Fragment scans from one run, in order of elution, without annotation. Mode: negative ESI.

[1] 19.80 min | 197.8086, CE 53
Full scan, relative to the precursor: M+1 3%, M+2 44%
162.8405 999
160.8436 332
61.9883 300
197.8086 249
91.9929 78
128.8504 61
123.9788 59
113.8734 55

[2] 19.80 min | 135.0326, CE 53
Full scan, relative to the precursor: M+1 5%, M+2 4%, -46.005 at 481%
92.0263 999
135.0327 683
65.0146 463
66.0099 213
89.0253 135
95.1269 43
84.0070 40
68.9116 38
62.9738 37
64.0063 36
59.0356 34
53.8923 32

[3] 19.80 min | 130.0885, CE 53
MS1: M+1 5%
61.9884 999
130.0888 185
88.0414 84
73.9943 40
67.8930 37

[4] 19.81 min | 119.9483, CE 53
61.9884 999
91.9932 46
113.6956 38
114.7809 38
73.2323 33

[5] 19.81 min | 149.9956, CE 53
91.9908 999
148.1082 755
125.1363 742
107.0689 734
77.1044 731
75.0262 663

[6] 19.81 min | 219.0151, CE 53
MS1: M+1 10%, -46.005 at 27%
68.9959 999
91.9919 847
61.9884 492
197.1922 348

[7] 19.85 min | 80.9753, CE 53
62.3274 999
65.3781 905
55.8959 859
50.9983 822
60.4611 805
59.8028 802

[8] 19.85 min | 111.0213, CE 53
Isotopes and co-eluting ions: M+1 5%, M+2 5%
111.0213 999
78.9594 209
91.9909 171
59.0630 108

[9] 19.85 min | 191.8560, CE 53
61.9883 999
145.8637 496
163.8746 322
91.9900 74
191.8559 71
76.9084 60
58.9136 54
83.8791 53
62.9789 42

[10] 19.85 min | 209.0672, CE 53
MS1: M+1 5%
91.9899 999
97.9669 498
81.9737 491
138.0335 490
110.9419 464

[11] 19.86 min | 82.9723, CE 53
54.3988 999

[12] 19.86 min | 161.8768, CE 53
143.8665 999
161.8775 774
91.9924 380
141.9055 245

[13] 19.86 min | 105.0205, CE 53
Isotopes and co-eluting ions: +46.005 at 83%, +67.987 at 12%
59.0139 999
105.0208 402
72.9934 146
66.0246 128

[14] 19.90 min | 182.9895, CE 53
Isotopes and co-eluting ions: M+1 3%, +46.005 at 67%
68.9958 999
112.9871 213

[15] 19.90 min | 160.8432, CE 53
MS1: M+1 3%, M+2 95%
160.8435 999
91.9896 16
56.9593 11
59.9379 11

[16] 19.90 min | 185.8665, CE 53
61.9883 999
139.8742 675
157.8847 389
57.9756 256
70.8864 89
53.9988 76

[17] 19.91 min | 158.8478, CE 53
158.8479 999
73.8869 172
52.0345 154
65.8920 152

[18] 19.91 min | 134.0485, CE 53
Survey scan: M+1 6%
134.0490 999
107.0377 478
92.0267 216
127.2878 139
84.4772 132
103.4715 122
85.7946 112
50.8505 104
52.7031 103
110.6841 100
50.3023 90

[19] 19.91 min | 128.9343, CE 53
84.9439 999
91.9889 500
91.9941 284
70.0240 236
83.0530 201
65.0782 191

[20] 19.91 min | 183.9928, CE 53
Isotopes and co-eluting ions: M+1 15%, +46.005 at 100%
68.9958 999
69.9993 418
57.9757 372
91.9905 212
113.9902 187
112.9872 124
52.9451 104

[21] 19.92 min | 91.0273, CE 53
75.9892 999
70.0899 988
67.9304 948
82.1140 901
83.9360 864
59.8989 852
67.9488 851
74.9331 847
51.9407 786
52.0293 767
54.9933 765
57.0116 720
59.9021 707
61.9357 696

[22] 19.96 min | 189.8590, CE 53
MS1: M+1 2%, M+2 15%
61.9883 999
143.8665 675
161.8771 467
189.8598 76
142.1850 11

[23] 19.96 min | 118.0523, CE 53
74.0250 999
72.0090 436
118.0523 252
81.9894 219

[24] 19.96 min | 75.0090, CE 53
75.0092 999
69.4164 112
55.0661 104
63.7042 101

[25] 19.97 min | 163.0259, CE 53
61.9882 999
91.9938 361
91.9889 355
130.0737 341

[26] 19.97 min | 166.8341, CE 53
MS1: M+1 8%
166.8345 999
91.9897 700
68.9958 612
142.9319 488
89.9561 412

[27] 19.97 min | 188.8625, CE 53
61.9883 999
142.8698 347
160.8806 318
91.9896 174

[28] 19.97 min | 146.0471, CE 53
61.9883 999
91.9922 452
61.8924 444
74.0095 387

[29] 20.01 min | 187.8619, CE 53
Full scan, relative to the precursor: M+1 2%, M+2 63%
61.9883 999
141.8694 640
159.8800 424
187.8622 66

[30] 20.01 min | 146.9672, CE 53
61.9883 999

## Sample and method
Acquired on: Thermo Q Exactive Orbitrap
Sample: run type: pooled QC; chromatography: HILIC; Merck SeQuant ZIC-HILIC (150 x 2.1 mm, 5 µm); sample source: Quality Control; treatment group: Quality Control; material: Duodenum
Data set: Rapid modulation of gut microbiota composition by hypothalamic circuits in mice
